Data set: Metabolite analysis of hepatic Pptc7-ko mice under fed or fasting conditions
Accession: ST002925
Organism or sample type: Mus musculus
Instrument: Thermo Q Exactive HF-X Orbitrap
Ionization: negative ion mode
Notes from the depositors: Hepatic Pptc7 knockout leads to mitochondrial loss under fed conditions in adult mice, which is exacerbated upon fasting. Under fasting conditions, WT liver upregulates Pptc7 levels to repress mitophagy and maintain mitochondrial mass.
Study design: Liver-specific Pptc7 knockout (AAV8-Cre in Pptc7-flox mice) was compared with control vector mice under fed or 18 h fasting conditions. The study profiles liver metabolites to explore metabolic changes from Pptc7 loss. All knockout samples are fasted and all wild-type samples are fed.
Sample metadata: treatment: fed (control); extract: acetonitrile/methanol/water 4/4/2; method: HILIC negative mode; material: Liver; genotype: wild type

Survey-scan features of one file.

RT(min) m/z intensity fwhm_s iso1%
0.54 253.217 3.5e7 2 20
0.54 227.201 1.4e7 2 -
0.54 344.190 1.3e7 2 -
0.54 294.138 1.2e7 3 -
0.54 241.217 6.4e6 2 -
0.54 234.116 5.6e6 2 -
0.54 273.691 5.4e6 3 -
0.54 354.174 5.4e6 2 -
0.54 261.127 5.3e6 2 -
0.55 297.243 1.2e7 3 22
0.55 358.962 1.1e7 2 -
0.55 344.153 8.1e6 2 -
0.55 374.200 7.5e6 2 -
0.55 197.963 7.2e6 3 -
0.55 199.170 5.3e6 2 -
0.56 112.985 3.9e9 3 2
0.56 248.960 1.3e8 3 4
0.56 226.978 1.0e8 2 6
0.56 150.001 8.9e7 3 6
0.56 68.995 6.6e7 3 -
0.56 172.991 2.6e7 4 7
0.56 384.935 1.7e7 2 -
0.56 154.973 1.2e7 2 -
0.56 520.910 8.9e6 2 -
0.56 264.934 8.1e6 2 -
0.56 372.185 8.1e6 2 25
0.56 395.243 5.4e6 3 -
0.57 321.044 2.8e8 3 17
0.57 157.122 2.6e7 2 -
0.57 653.301 2.4e7 2 41
0.57 200.989 1.8e7 2 -
0.57 202.054 1.4e7 2 -
0.57 212.005 1.2e7 3 -
0.57 213.963 6.6e6 2 -
0.57 333.007 6.1e6 3 -
0.57 492.278 4.9e6 2 -
0.57 514.284 1.1e9 2 29
0.57 512.268 6.3e8 2 -
0.57 360.196 5.1e7 2 -
0.57 529.283 6.0e6 2 -
0.57 494.294 5.0e6 2 -
0.58 242.176 9.7e7 2 13
0.58 385.223 3.3e7 2 21
0.58 435.202 1.1e7 2 -
0.58 293.176 1.0e7 3 19
0.58 501.322 5.3e6 2 -
0.59 297.134 4.1e7 3 -
0.59 329.190 2.9e7 2 15
0.59 371.207 1.7e7 2 -
0.59 762.508 1.2e7 7 -
0.59 244.137 5.5e6 3 -
0.59 619.289 5.3e6 2 32
0.60 119.034 1.0e7 60 5
0.62 141.016 9.0e7 5 5
0.62 194.988 1.0e7 9 4
0.63 197.963 6.5e6 8 -
0.65 188.986 5.7e7 4 6
0.65 763.512 5.9e6 6 -
0.66 596.288 1.1e7 5 33
0.68 273.985 1.5e8 5 9
0.70 112.985 9.9e8 5 2
0.70 68.995 1.4e7 4 -
0.71 213.963 9.6e6 4 7
0.71 157.123 5.6e6 4 9
0.72 212.005 8.5e6 5 5
0.73 321.044 9.1e7 4 17
0.74 200.989 1.3e7 4 3
0.75 353.034 6.4e6 3 15
0.77 156.945 9.5e6 4 -
0.78 435.202 4.8e6 4 30
0.79 232.924 2.6e7 17 -
0.79 310.902 8.8e6 14 -
0.79 293.176 5.1e6 4 21
0.80 89.023 8.0e6 56 4
0.81 172.957 2.3e7 50 -
0.81 501.322 8.8e6 4 35
0.83 181.991 5.0e6 4 8
0.87 232.859 1.2e7 4 2
0.90 229.058 2.2e7 3 7
0.90 236.060 5.9e6 7 7
0.91 360.196 6.4e6 9 18
0.91 188.002 6.9e6 4 6
0.92 146.907 6.1e6 28 -
0.96 297.134 7.5e7 3 16
0.96 357.155 2.6e7 3 18
0.96 360.130 6.0e6 3 15
0.98 124.990 2.1e7 7 2
1.01 335.023 1.7e7 5 16
1.03 242.176 5.1e7 15 14
1.03 329.190 1.6e7 17 18
1.03 177.040 4.9e6 4 6
1.06 333.007 7.1e6 4 14
1.11 129.055 9.1e6 10 7
1.11 496.274 6.9e6 13 31
1.11 121.028 4.8e6 34 8
1.14 123.901 7.3e6 33 -
1.15 762.508 1.6e7 23 48
1.17 164.038 7.2e6 12 6
1.18 196.028 1.5e7 27 -
1.18 111.019 1.2e7 8 -
1.18 134.046 8.4e6 13 -
1.20 82.953 1.7e7 6 -
1.20 84.950 6.6e6 6 -
1.27 116.933 7.5e6 56 2
1.27 126.904 5.8e6 4 -
1.29 114.935 1.7e7 46 -
1.30 110.957 2.8e7 6 1
1.35 110.975 3.3e7 6 1
1.42 512.269 5.6e7 16 29
1.43 212.002 1.6e8 5 8
1.43 140.968 1.2e7 11 3
1.54 210.007 9.4e6 14 5
1.55 498.289 6.5e7 18 29
1.55 279.995 3.0e7 5 8
1.59 244.897 6.8e6 7 -
1.61 146.965 7.5e7 16 0
1.63 143.990 8.2e6 39 3
1.72 140.968 3.2e7 6 2
1.76 114.935 1.2e7 6 -
1.81 106.980 4.3e7 8 2
1.82 156.963 1.2e8 7 2
1.90 101.023 1.0e7 14 -
1.91 200.002 5.9e6 8 8
1.94 121.028 7.0e6 10 8
1.94 514.284 2.5e8 12 30
1.94 619.289 5.5e6 31 32
1.94 596.288 4.9e6 15 32
1.96 124.006 7.7e6 8 -
1.99 210.044 8.6e6 11 8
2.10 129.055 7.1e6 12 7
2.16 117.055 2.2e7 17 -
2.19 116.928 1.4e7 25 -
2.23 329.190 7.7e6 28 18
2.23 73.028 5.6e6 6 4
2.24 310.902 3.7e7 14 -
2.24 292.891 2.8e7 16 -
2.24 255.233 1.5e7 38 17
2.24 292.946 1.4e7 18 -
2.24 99.008 1.2e7 10 5
2.24 283.264 1.1e7 36 19
2.24 370.868 8.2e6 11 25
2.24 404.033 7.7e6 12 18
2.24 131.034 7.6e6 8 6
2.24 172.097 6.5e6 23 -
2.24 293.891 5.3e6 16 -
2.24 312.898 4.9e6 18 -
2.25 232.924 6.7e7 20 -
2.25 233.924 1.0e7 28 11
2.25 311.901 7.4e6 15 -
2.25 234.921 6.9e6 18 -
2.31 172.957 3.7e7 27 -
2.32 314.928 7.8e6 21 -
2.32 154.946 6.3e6 24 -
2.32 434.861 5.8e6 37 -
2.32 232.979 5.7e6 26 -
2.39 326.110 2.5e7 22 13
2.39 195.087 1.7e7 21 -
2.39 516.288 9.7e6 22 -
2.39 266.089 7.9e6 22 -
2.41 147.029 5.4e6 11 6
2.43 134.046 5.2e7 24 6
2.44 208.064 1.1e7 14 8
2.44 114.935 6.0e6 11 -
2.44 596.288 5.1e6 21 -
2.53 329.085 9.6e6 17 -
2.54 302.066 6.2e6 11 12
2.62 114.935 5.6e6 22 3
2.69 117.055 1.3e7 28 5
2.70 122.975 4.7e6 62 -
2.72 163.017 6.4e6 21 -
2.81 103.003 8.2e6 25 -
2.86 75.008 1.1e7 25 2
3.00 114.935 5.0e6 4 -
3.02 512.269 2.4e7 38 30
3.02 385.223 1.1e7 28 22
3.07 254.981 1.5e7 21 7
3.10 114.935 5.0e6 189 -
3.23 135.030 9.3e7 22 6
3.24 371.207 6.5e6 29 21
3.24 379.101 4.7e6 11 17
3.36 243.062 5.8e7 21 9
3.36 325.065 5.2e6 20 13
3.37 306.058 2.4e7 25 10
3.39 87.008 2.5e7 34 -
3.57 140.985 8.0e6 6 -
3.66 140.985 1.3e7 15 -
4.09 151.025 1.4e8 27 6
4.09 325.041 5.0e6 21 11
4.35 94.980 8.5e6 32 -
4.36 329.190 8.8e6 57 16
4.53 514.284 5.5e7 82 30
4.65 103.039 4.1e7 68 -
4.79 270.946 1.3e7 21 -
4.79 272.944 1.2e7 21 7
4.80 80.916 6.2e7 22 -
4.80 78.918 5.6e7 22 -
4.86 173.008 1.1e7 59 -
4.88 99.008 6.1e6 66 5
4.96 129.018 7.4e6 85 -
4.96 111.008 4.9e6 84 -
5.28 166.017 6.9e7 43 -
5.32 223.082 2.0e7 20 9
6.13 168.033 5.3e6 17 -
6.46 788.524 8.3e6 14 47
6.48 790.539 6.9e6 16 48
6.59 514.284 7.7e7 50 30
6.59 763.512 2.7e7 11 49
6.59 766.539 2.0e7 13 47
6.63 762.508 5.8e7 11 -
6.66 738.508 1.7e7 10 46
6.79 740.522 5.7e6 12 45
6.83 742.539 5.6e6 7 44
6.85 178.017 5.9e6 26 6
6.89 714.508 1.2e7 8 41
6.95 146.965 5.9e7 71 -
6.95 155.001 4.9e7 339 2
6.95 254.015 4.3e7 163 7
6.95 143.990 9.2e6 248 -
6.99 232.979 6.1e6 25 -
7.00 172.957 3.8e7 25 -
7.00 154.946 5.7e6 26 -
7.05 885.550 7.3e7 3 53
7.05 864.576 2.7e7 8 51
7.05 868.607 7.5e6 7 51
7.05 883.534 7.0e6 4 54
7.05 892.607 5.6e6 6 61
7.09 857.519 1.8e7 5 48
7.10 840.576 2.0e7 7 50
7.11 842.590 8.6e6 8 -
7.14 236.004 1.9e7 45 7
7.14 844.607 1.4e7 5 49
7.14 814.561 4.7e6 5 54
7.15 816.577 6.5e7 5 49
7.15 742.539 6.3e6 6 51
7.15 833.519 5.7e6 4 49
7.20 267.073 2.0e7 5 10
7.20 232.924 1.2e7 7 -
7.21 254.015 4.0e7 12 7
7.34 892.607 5.8e6 3 55
7.36 868.606 5.9e6 4 50
7.37 864.576 2.9e7 3 55
7.38 840.576 1.5e7 2 48
7.41 152.001 1.1e7 7 3
7.42 235.973 9.3e6 21 6
7.42 844.607 6.5e6 3 50
7.42 124.990 7.7e7 5 2
7.42 144.066 5.7e6 7 7
7.43 816.577 3.4e7 3 46
7.48 253.031 6.8e6 9 6
7.49 254.015 2.0e7 32 7
7.49 156.990 8.0e6 37 5
7.49 142.019 6.7e6 36 -
7.53 217.002 2.2e7 25 6
7.54 141.016 1.5e8 36 -
7.55 146.965 7.7e7 32 -
7.55 223.019 5.8e6 24 6
7.56 201.025 9.7e6 27 11
7.69 103.039 5.8e7 7 5
7.69 185.042 6.8e6 6 -
7.70 114.935 6.4e6 55 -
7.78 174.001 1.6e7 11 3
7.78 146.907 5.1e6 29 -
7.78 263.041 4.9e6 11 14
7.79 171.027 3.1e7 8 -
7.80 89.039 1.0e7 5 -
7.81 221.012 9.8e7 4 5
7.81 201.037 6.0e7 5 6
7.82 187.041 1.5e7 4 7
7.82 179.055 5.8e6 5 9
7.82 87.008 5.7e6 6 -
7.83 89.023 1.8e9 5 4
7.87 582.378 6.2e6 4 29
7.87 452.278 5.7e6 4 25
7.91 157.036 2.5e7 5 4
7.91 578.346 5.6e6 4 32
7.92 480.309 5.0e6 4 25
7.93 554.346 2.2e7 4 28
7.94 217.002 1.7e7 10 8
7.95 125.899 9.0e6 11 4
7.97 190.859 8.7e6 2 -
7.97 192.856 5.9e6 2 -
7.97 169.833 5.7e6 4 -
7.98 163.839 1.1e7 4 -
7.98 255.822 9.9e6 2 -
7.98 257.819 9.1e6 2 -
7.99 209.949 2.4e8 2 12
7.99 228.993 2.5e7 4 7
8.00 182.929 7.9e7 3 13
8.00 208.985 2.6e7 6 6
8.00 134.894 2.1e7 3 -
8.00 155.910 1.8e7 3 -
8.00 197.807 1.4e7 3 2
8.00 157.907 1.4e7 3 -
8.00 195.810 1.1e7 3 -
8.00 165.837 1.1e7 5 -
8.00 136.891 6.8e6 3 -
8.01 160.841 1.5e7 9 3
8.06 92.927 1.7e7 7 -
8.06 94.924 1.1e7 7 -
8.06 142.050 5.8e6 4 6
8.06 156.911 4.8e6 8 3
8.07 128.034 2.6e7 4 5
8.08 208.934 2.3e7 6 -
8.08 210.931 9.6e6 5 -
8.09 116.971 6.9e6 9 3
8.09 558.333 4.7e6 3 28
8.10 218.103 4.8e7 2 10
8.10 142.998 4.7e7 7 6
8.10 134.864 4.5e7 8 -
8.10 132.867 4.2e7 8 -
8.10 134.894 3.0e7 3 -
8.10 209.948 1.7e7 3 10
8.10 136.862 1.4e7 8 -
8.10 173.008 1.2e7 6 7
8.10 136.891 1.0e7 3 -
8.10 112.987 8.0e6 3 4
8.10 129.018 7.6e6 4 6
8.10 130.956 5.7e6 8 -
8.10 582.378 5.7e6 3 36
8.11 226.996 1.1e8 3 7
8.11 197.807 1.4e7 3 3
8.11 195.810 1.0e7 3 -
8.11 99.008 1.0e7 3 5
8.11 82.953 9.4e6 3 -
8.11 111.008 7.4e6 3 7
8.11 226.012 5.0e6 5 -
8.11 71.013 4.7e6 3 -
8.12 169.833 9.5e6 3 -
8.12 167.836 7.3e6 3 -
8.13 578.346 1.3e7 3 30
8.14 554.346 5.9e7 3 29
8.14 480.309 1.6e7 3 26
8.15 123.901 1.7e7 40 1
8.19 125.899 9.5e6 39 -
8.20 164.071 3.6e7 7 10
8.21 236.004 1.4e7 58 -
8.21 189.040 8.6e6 3 9
8.23 114.935 7.1e6 34 -
8.28 80.964 6.7e6 4 -
8.38 130.086 1.3e8 6 6
8.38 212.090 8.2e6 6 8
8.53 203.082 1.9e7 5 12
8.55 254.015 2.6e7 31 -
8.69 146.965 8.2e7 57 0
8.69 124.006 4.7e6 4 -
8.76 223.019 5.2e6 64 -
8.80 156.990 6.8e6 97 5
8.87 148.043 1.3e7 6 6
8.94 201.025 1.7e7 63 -
8.94 299.006 4.7e6 39 8
8.95 141.016 1.6e8 99 5
9.00 139.984 5.4e6 5 -
9.01 217.003 3.8e7 62 -
9.17 238.093 7.0e6 31 -
9.25 116.071 5.4e7 6 5
9.25 296.135 6.5e6 5 14
9.26 146.045 6.7e6 4 5
9.31 215.032 6.4e7 18 7
9.31 242.051 5.2e7 20 7
9.31 179.055 5.1e7 15 6
9.31 113.023 3.3e7 16 5
9.31 239.077 2.6e7 14 9
9.31 71.013 1.8e7 16 -
9.31 161.045 1.8e7 16 -
9.31 128.034 1.5e7 4 5
9.31 143.034 8.8e6 16 7
9.32 85.028 4.7e6 16 -
9.34 119.034 2.4e7 124 5
9.36 101.023 1.6e7 18 -
9.37 221.066 7.1e6 6 8
9.41 180.066 1.9e7 5 10
9.41 185.021 5.9e6 4 4
9.47 187.072 2.2e7 4 7
9.58 167.020 1.7e7 5 5
9.65 146.965 5.1e7 20 -
9.76 226.996 8.7e6 22 6
9.77 254.015 4.3e7 21 7
9.78 114.055 1.8e7 5 6
9.78 142.998 1.2e7 25 5
9.79 236.004 1.8e7 23 6
9.79 135.029 1.5e7 6 5
9.79 181.028 9.8e6 4 4
9.83 87.008 2.0e7 7 -
9.83 115.003 1.2e7 7 4
9.83 238.020 1.1e7 6 6
9.83 102.055 6.0e6 6 5
9.84 175.024 6.1e8 7 7
9.88 175.172 5.6e6 3 6
9.89 177.028 7.0e6 7 7
9.94 146.965 2.9e7 9 -
9.95 232.924 6.5e6 13 -
9.95 280.028 6.2e6 8 7
9.96 245.043 2.8e7 5 7
9.96 357.089 6.4e6 3 12
9.98 195.050 1.3e8 6 7
9.98 116.928 5.8e6 10 -
9.99 235.953 1.1e7 9 -
9.99 313.931 8.6e6 9 -
9.99 586.096 5.4e6 4 22
10.01 94.980 4.8e6 34 -
